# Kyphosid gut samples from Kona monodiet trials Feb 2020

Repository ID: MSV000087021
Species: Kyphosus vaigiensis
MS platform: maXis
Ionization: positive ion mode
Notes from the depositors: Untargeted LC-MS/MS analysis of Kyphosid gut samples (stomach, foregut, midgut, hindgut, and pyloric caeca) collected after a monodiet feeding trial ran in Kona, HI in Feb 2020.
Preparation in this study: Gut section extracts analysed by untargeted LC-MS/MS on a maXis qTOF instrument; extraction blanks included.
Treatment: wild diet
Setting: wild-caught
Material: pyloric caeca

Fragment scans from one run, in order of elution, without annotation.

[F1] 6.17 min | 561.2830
561.285: 1000 / 559.266: 120 / 558.368: 38 /
506.237: 61 / 505.234: 688 / 461.210: 59 /
441.239: 61 / 381.246: 54 / 359.258: 49 /
184.073: 144 / 176.997: 37 / 146.983: 218 /
142.939: 479 / 104.106: 346

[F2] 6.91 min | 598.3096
596.292: 522 / 595.279: 100 / 511.269: 90 /
510.267: 284 / 509.266: 1000 / 492.260: 59 /
491.252: 270 / 430.298: 84 / 429.297: 154 /
415.222: 109 / 411.291: 59 / 390.304: 73 /
389.309: 228 / 313.277: 112 / 283.021: 73 /
207.999: 368 / 200.953: 111 / 195.005: 89 /
185.076: 64 / 184.074: 339 / 176.995: 88 /
120.965: 67

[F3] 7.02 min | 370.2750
370.274: 1000 / 368.259: 146 / 186.127: 54 /
184.075: 46 / 175.131: 44 / 174.127: 65 /
122.099: 45

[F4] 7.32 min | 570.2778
570.277: 86 / 515.312: 31 / 513.298: 16 /
485.252: 26 / 484.249: 247 / 483.247: 975 /
483.189: 12 / 467.239: 32 / 466.238: 207 /
465.237: 1000 / 369.355: 27 / 368.355: 61 /
311.294: 16 / 198.975: 15 / 185.077: 11 /
184.072: 64 / 146.982: 15 / 142.947: 43 /
124.938: 93 / 104.108: 15 / 102.091: 16

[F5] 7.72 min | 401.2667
401.265: 113 / 399.308: 1000

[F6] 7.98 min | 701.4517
375.219: 31 / 374.215: 234 / 373.212: 1000 /
349.214: 66 / 185.078: 16 / 184.074: 315

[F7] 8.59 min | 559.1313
559.131: 1000 / 226.950: 55 / 218.918: 47 /
184.890: 86

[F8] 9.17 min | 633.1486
633.149: 1000 / 631.443: 26 / 362.853: 27 /
226.952: 26 / 226.881: 33 / 184.891: 40 /
145.050: 42

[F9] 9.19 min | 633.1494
633.150: 1000 / 294.863: 45 / 200.954: 34 /
184.890: 104 / 158.963: 47 / 127.038: 36

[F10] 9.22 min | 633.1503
633.150: 1000 / 357.063: 27 / 355.074: 29 /
299.070: 37 / 294.869: 26 / 226.955: 29 /
226.874: 33 / 224.067: 26 / 184.886: 26 /
127.036: 23

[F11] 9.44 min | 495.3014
495.300: 1000 / 493.226: 147 / 346.780: 54 /
284.813: 54 / 185.889: 49 / 184.889: 205 /
184.072: 159 / 158.966: 61

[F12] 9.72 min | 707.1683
707.168: 1000 / 342.770: 31 / 336.926: 31 /
284.815: 23 / 200.951: 23 / 185.076: 46 /
184.890: 41 / 184.074: 523 / 124.999: 23

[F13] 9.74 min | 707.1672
707.169: 1000 / 446.709: 37 / 357.066: 26 /
336.926: 35 / 284.812: 28 / 216.929: 30 /
200.952: 65 / 185.079: 38 / 184.887: 26 /
184.074: 696 / 125.003: 26

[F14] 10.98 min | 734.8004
430.915: 46 / 362.926: 130 / 324.896: 30 /
294.941: 24 / 227.956: 72 / 226.952: 1000 /
216.923: 28 / 200.955: 34 / 184.073: 27 /
158.964: 306 / 90.975: 101

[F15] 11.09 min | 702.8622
430.913: 53 / 362.929: 133 / 294.940: 40 /
228.958: 15 / 227.958: 21 / 226.952: 1000 /
200.952: 55 / 158.964: 291 / 90.975: 45

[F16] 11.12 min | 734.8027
691.525: 18 / 674.493: 16 / 599.526: 21 /
598.520: 27 / 430.916: 36 / 392.883: 16 /
362.926: 110 / 342.918: 19 / 294.939: 56 /
228.960: 18 / 227.954: 27 / 226.952: 1000 /
216.922: 16 / 200.953: 54 / 184.073: 37 /
158.964: 268 / 135.002: 15 / 90.977: 71

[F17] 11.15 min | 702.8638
430.916: 53 / 362.926: 135 / 294.940: 69 /
228.955: 21 / 227.959: 30 / 226.952: 1000 /
200.952: 42 / 158.964: 255 / 90.977: 68

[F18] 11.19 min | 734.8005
691.507: 41 / 673.504: 23 / 598.518: 26 /
430.911: 42 / 362.927: 121 / 294.939: 46 /
228.957: 19 / 227.956: 34 / 226.952: 1000 /
216.924: 23 / 200.952: 29 / 184.073: 16 /
158.964: 336 / 90.977: 53

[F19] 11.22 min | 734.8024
691.508: 18 / 673.504: 30 / 430.911: 62 /
362.925: 105 / 294.939: 61 / 228.958: 15 /
227.955: 58 / 226.953: 1000 / 200.956: 22 /
184.073: 36 / 158.964: 284 / 90.977: 68

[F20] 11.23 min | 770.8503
498.907: 26 / 431.921: 20 / 430.915: 128 /
362.927: 285 / 294.940: 84 / 228.957: 24 /
227.956: 61 / 226.952: 1000 / 216.921: 19 /
200.952: 59 / 158.964: 272 / 90.977: 33

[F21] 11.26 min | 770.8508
498.905: 21 / 472.894: 21 / 430.914: 173 /
363.931: 24 / 362.927: 281 / 298.970: 21 /
294.937: 81 / 228.955: 19 / 227.957: 29 /
226.953: 1000 / 216.921: 15 / 200.952: 50 /
159.965: 14 / 158.965: 244 / 90.977: 59

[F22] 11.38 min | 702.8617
430.912: 45 / 363.932: 17 / 362.925: 125 /
294.940: 50 / 227.956: 35 / 226.952: 1000 /
200.953: 44 / 158.964: 290 / 90.976: 49

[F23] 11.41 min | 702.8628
430.911: 65 / 362.926: 165 / 294.938: 58 /
228.956: 11 / 227.954: 36 / 226.952: 1000 /
200.951: 13 / 158.964: 294 / 90.976: 85

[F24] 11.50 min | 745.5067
685.444: 65 / 404.915: 124 / 362.926: 83 /
336.927: 457 / 270.978: 102 / 226.952: 468 /
200.953: 1000 / 158.964: 213 / 135.002: 49 /
90.977: 55 / 83.060: 647

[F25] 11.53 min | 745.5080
472.897: 58 / 430.922: 64 / 404.914: 174 /
362.932: 94 / 337.936: 55 / 336.929: 559 /
294.941: 55 / 270.979: 268 / 269.987: 55 /
268.942: 52 / 226.953: 635 / 216.925: 55 /
200.954: 1000 / 158.965: 303 / 135.004: 71 /
90.977: 100 / 83.060: 352

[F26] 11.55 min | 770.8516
498.902: 18 / 430.914: 107 / 363.931: 13 /
362.927: 236 / 294.940: 63 / 228.957: 16 /
227.956: 47 / 226.952: 1000 / 200.954: 16 /
158.964: 191 / 90.975: 33

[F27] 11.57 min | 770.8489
498.901: 21 / 431.918: 11 / 430.915: 102 /
363.931: 19 / 362.926: 221 / 294.939: 69 /
227.956: 43 / 226.952: 1000 / 200.951: 19 /
158.964: 187 / 90.976: 43

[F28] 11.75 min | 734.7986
692.516: 12 / 691.520: 44 / 673.503: 31 /
665.508: 13 / 498.899: 13 / 431.915: 13 /
430.913: 82 / 362.927: 192 / 328.008: 14 /
324.897: 15 / 294.940: 86 / 227.955: 34 /
226.952: 1000 / 200.952: 23 / 184.072: 15 /
158.965: 266 / 90.976: 50

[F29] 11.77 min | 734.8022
691.512: 19 / 673.497: 18 / 665.532: 13 /
566.887: 26 / 430.917: 39 / 420.883: 12 /
362.927: 156 / 294.941: 65 / 228.955: 22 /
227.953: 22 / 226.952: 1000 / 200.956: 13 /
158.965: 208 / 90.976: 74

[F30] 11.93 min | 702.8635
430.915: 66 / 362.926: 155 / 294.940: 46 /
227.955: 47 / 226.952: 1000 / 158.965: 197 /
90.976: 77

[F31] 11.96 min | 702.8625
430.912: 68 / 363.926: 13 / 362.926: 161 /
294.940: 58 / 228.958: 10 / 227.956: 43 /
226.952: 1000 / 200.952: 11 / 159.970: 14 /
158.964: 271 / 90.976: 61

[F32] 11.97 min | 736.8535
702.864: 11 / 692.516: 29 / 691.510: 35 /
674.490: 15 / 673.506: 17 / 668.518: 11 /
667.527: 41 / 566.889: 22 / 498.906: 17 /
430.912: 69 / 364.930: 12 / 363.931: 13 /
362.925: 160 / 294.938: 46 / 227.954: 28 /
226.952: 1000 / 200.952: 19 / 158.964: 238 /
90.977: 70

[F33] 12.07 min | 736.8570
692.522: 15 / 691.520: 25 / 673.507: 20 /
668.537: 16 / 498.905: 18 / 430.916: 91 /
363.929: 23 / 362.926: 169 / 294.940: 54 /
227.957: 49 / 226.952: 1000 / 200.957: 16 /
158.964: 279 / 90.976: 86

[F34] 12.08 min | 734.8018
692.501: 11 / 691.517: 28 / 673.527: 12 /
667.520: 15 / 566.894: 12 / 498.907: 22 /
430.915: 97 / 420.887: 23 / 363.932: 20 /
362.928: 157 / 294.941: 44 / 227.957: 50 /
226.952: 1000 / 200.954: 19 / 158.965: 272 /
90.977: 84

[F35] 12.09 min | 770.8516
566.894: 14 / 498.902: 19 / 430.915: 145 /
363.933: 13 / 362.926: 237 / 294.940: 58 /
228.958: 13 / 227.954: 31 / 226.952: 1000 /
158.965: 175 / 90.976: 49

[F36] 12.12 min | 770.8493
566.883: 13 / 498.899: 22 / 431.915: 15 /
430.913: 148 / 363.932: 20 / 362.928: 230 /
294.942: 49 / 228.957: 12 / 227.956: 42 /
226.952: 1000 / 200.952: 16 / 158.964: 170 /
90.976: 49

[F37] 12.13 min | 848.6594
848.660: 1000 / 430.910: 50 / 362.926: 105 /
347.098: 26 / 336.925: 24 / 312.041: 26 /
294.932: 30 / 226.953: 241 / 200.952: 87 /
158.965: 100

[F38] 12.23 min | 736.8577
693.507: 12 / 692.513: 13 / 691.519: 33 /
674.506: 16 / 673.497: 33 / 668.531: 21 /
667.526: 45 / 566.890: 16 / 498.902: 23 /
430.916: 56 / 362.930: 145 / 294.937: 31 /
227.954: 30 / 226.953: 1000 / 200.953: 38 /
158.965: 234 / 90.976: 53

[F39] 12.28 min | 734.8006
691.509: 20 / 674.507: 15 / 673.503: 27 /
667.527: 15 / 431.925: 14 / 430.916: 79 /
362.927: 120 / 327.003: 13 / 294.940: 52 /
228.955: 17 / 227.953: 60 / 226.952: 1000 /
200.954: 12 / 184.073: 40 / 158.964: 277 /
90.976: 110

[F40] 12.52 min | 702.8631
644.009: 38 / 430.841: 36 / 362.927: 149 /
362.859: 76 / 294.937: 51 / 294.868: 44 /
280.895: 74 / 227.954: 65 / 226.952: 1000 /
158.965: 214 / 90.978: 81
